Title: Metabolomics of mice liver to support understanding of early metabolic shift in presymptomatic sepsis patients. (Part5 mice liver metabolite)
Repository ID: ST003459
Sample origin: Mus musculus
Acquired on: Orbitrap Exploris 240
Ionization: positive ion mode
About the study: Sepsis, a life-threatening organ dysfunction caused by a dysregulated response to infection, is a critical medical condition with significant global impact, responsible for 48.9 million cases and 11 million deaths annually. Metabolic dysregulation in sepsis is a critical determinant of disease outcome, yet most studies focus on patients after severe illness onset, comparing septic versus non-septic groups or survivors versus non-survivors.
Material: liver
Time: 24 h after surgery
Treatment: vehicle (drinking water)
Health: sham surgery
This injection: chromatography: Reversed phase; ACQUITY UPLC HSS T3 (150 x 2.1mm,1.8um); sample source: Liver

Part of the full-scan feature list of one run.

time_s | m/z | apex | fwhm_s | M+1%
93 | 127.050 | 9.5e4 | 2 | -
93 | 158.962 | 8.2e4 | 13 | -
93 | 220.118 | 8.0e4 | 3 | -
93 | 176.092 | 7.8e4 | 3 | -
93 | 159.946 | 7.8e4 | 9 | -
93 | 204.123 | 7.7e4 | 4 | -
94 | 298.151 | 2.7e5 | 3 | -
94 | 74.096 | 2.7e5 | 17 | -
94 | 276.119 | 1.9e5 | 3 | -
94 | 148.097 | 7.9e4 | 18 | -
94 | 255.145 | 2.1e5 | 3 | -
95 | 169.097 | 1.1e5 | 4 | -
96 | 102.091 | 5.6e5 | 4 | 6
96 | 114.066 | 1.4e5 | 11 | -
97 | 521.106 | 2.7e5 | 3 | -
97 | 292.018 | 2.7e5 | 4 | 13
97 | 252.078 | 1.9e5 | 3 | -
97 | 523.104 | 1.4e5 | 3 | -
97 | 284.015 | 8.2e4 | 3 | -
97 | 268.052 | 8.1e4 | 2 | -
97 | 132.102 | 3.9e5 | 4 | -
97 | 277.103 | 1.2e5 | 4 | -
97 | 259.093 | 9.0e4 | 4 | -
97 | 302.026 | 8.3e4 | 3 | -
98 | 246.091 | 7.7e4 | 4 | -
99 | 161.092 | 7.4e5 | 3 | 7
99 | 144.066 | 6.2e5 | 4 | 6
99 | 89.964 | 5.1e5 | 4 | -
99 | 116.107 | 1.5e5 | 4 | -
99 | 217.118 | 1.4e5 | 4 | -
99 | 175.108 | 1.3e5 | 4 | -
100 | 198.089 | 1.0e5 | 4 | -
100 | 148.133 | 7.8e4 | 4 | -
101 | 246.108 | 8.6e4 | 3 | -
102 | 89.964 | 6.3e5 | 7 | 3
102 | 188.115 | 1.2e5 | 4 | -
102 | 375.224 | 8.8e4 | 4 | -
103 | 80.049 | 5.0e5 | 12 | -
104 | 248.113 | 3.7e5 | 4 | 12
104 | 141.066 | 3.2e5 | 4 | -
